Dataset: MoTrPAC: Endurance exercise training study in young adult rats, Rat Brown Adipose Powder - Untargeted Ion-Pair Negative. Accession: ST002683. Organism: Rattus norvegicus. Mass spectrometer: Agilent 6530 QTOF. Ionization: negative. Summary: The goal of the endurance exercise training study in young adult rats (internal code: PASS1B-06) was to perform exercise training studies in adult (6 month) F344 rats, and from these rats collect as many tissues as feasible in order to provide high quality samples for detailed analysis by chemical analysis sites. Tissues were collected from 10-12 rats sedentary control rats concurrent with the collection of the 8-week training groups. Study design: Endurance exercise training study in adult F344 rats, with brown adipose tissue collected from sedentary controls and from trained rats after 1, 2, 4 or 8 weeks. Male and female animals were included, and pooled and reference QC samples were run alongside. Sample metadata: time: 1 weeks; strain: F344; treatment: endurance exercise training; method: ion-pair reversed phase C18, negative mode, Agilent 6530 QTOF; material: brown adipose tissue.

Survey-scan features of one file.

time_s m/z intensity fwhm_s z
269 364.966 3.5e3 10 -
272 365.136 6.7e3 9 -
272 236.972 6.0e3 16 -
272 429.950 4.9e3 15 -
272 474.968 4.6e3 18 -
272 349.939 2.3e3 16 -
273 299.006 7.0e3 17 -
273 392.965 5.1e3 16 1
273 423.000 3.3e3 12 -
273 340.998 2.9e3 20 -
273 463.012 2.6e3 16 -
273 413.985 2.2e3 14 -
274 480.985 3.2e3 17 -
274 558.955 2.3e3 7 -
274 525.902 2.2e3 14 -
275 398.982 5.3e3 17 1
275 316.979 4.7e3 19 -
275 381.009 4.5e3 16 -
275 556.970 3.5e3 18 -
275 516.955 3.1e3 14 -
276 374.993 5.6e3 17 -
276 529.925 5.0e3 14 1
276 480.982 3.9e3 15 -
276 456.996 3.8e3 15 -
276 511.952 3.7e3 15 -
276 498.984 3.7e3 14 -
276 449.914 3.0e3 15 -
276 476.963 2.8e3 16 -
276 431.942 2.3e3 20 1
276 394.962 2.2e3 15 -
277 232.870 3.6e3 14 -
277 605.911 2.7e3 15 -
277 492.943 2.5e3 7 -
277 368.922 2.5e3 9 -
277 510.935 2.4e3 16 -
278 598.957 2.5e3 15 -
278 574.951 2.4e3 28 -
281 580.023 2.7e3 12 -
281 537.004 2.7e3 10 -
282 246.075 1.0e4 8 -
282 427.119 8.4e3 6 1
282 404.064 7.4e3 10 -
282 509.122 4.8e3 8 1
282 419.029 4.5e3 7 -
282 527.094 4.5e3 6 1
282 337.928 3.8e3 8 -
282 498.022 3.6e3 13 -
282 504.039 3.5e3 11 -
282 295.015 3.2e3 4 -
282 582.014 2.6e3 10 -
282 436.149 2.5e3 7 -
282 433.135 2.4e3 7 -
282 303.989 2.4e3 8 -
282 685.082 2.2e3 6 -
283 442.083 1.2e4 6 1
283 337.026 1.0e4 9 1
283 500.002 7.4e3 5 -
283 340.034 7.3e3 9 1
283 445.091 6.7e3 6 1
283 422.037 5.1e3 10 -
283 451.113 4.5e3 6 -
283 360.163 4.3e3 6 -
283 532.176 4.0e3 6 1
283 550.150 3.9e3 4 -
283 124.008 3.8e3 10 -
283 394.944 3.8e3 6 1
283 524.086 3.6e3 6 -
283 173.962 3.4e3 8 -
283 280.012 3.3e3 10 -
283 614.179 3.1e3 6 -
283 609.098 3.0e3 7 -
283 379.976 2.8e3 9 -
283 486.067 2.8e3 10 -
283 173.102 2.8e3 7 -
283 478.052 2.8e3 4 -
283 103.921 2.8e3 13 -
283 509.031 2.6e3 5 -
283 482.996 2.5e3 6 -
283 470.976 2.4e3 8 -
283 398.094 2.4e3 4 -
283 541.206 2.3e3 4 -
283 480.050 2.2e3 9 -
283 334.921 2.2e3 8 -
283 346.056 2.2e3 11 -
283 586.041 2.2e3 11 -
284 322.061 1.1e4 9 -
284 372.992 4.2e3 8 -
284 501.025 3.5e3 8 -
284 503.007 3.1e3 6 -
284 485.035 2.9e3 7 -
284 328.078 2.4e3 9 -
284 591.125 2.3e3 7 -
285 512.983 2.4e3 6 -
285 577.017 2.3e3 11 -
293 476.960 2.6e3 37 -
294 368.924 2.5e3 38 -
295 605.910 2.7e3 38 -
296 416.980 2.5e3 49 -
298 383.114 5.3e3 10 -
298 1013.152 2.4e3 8 -
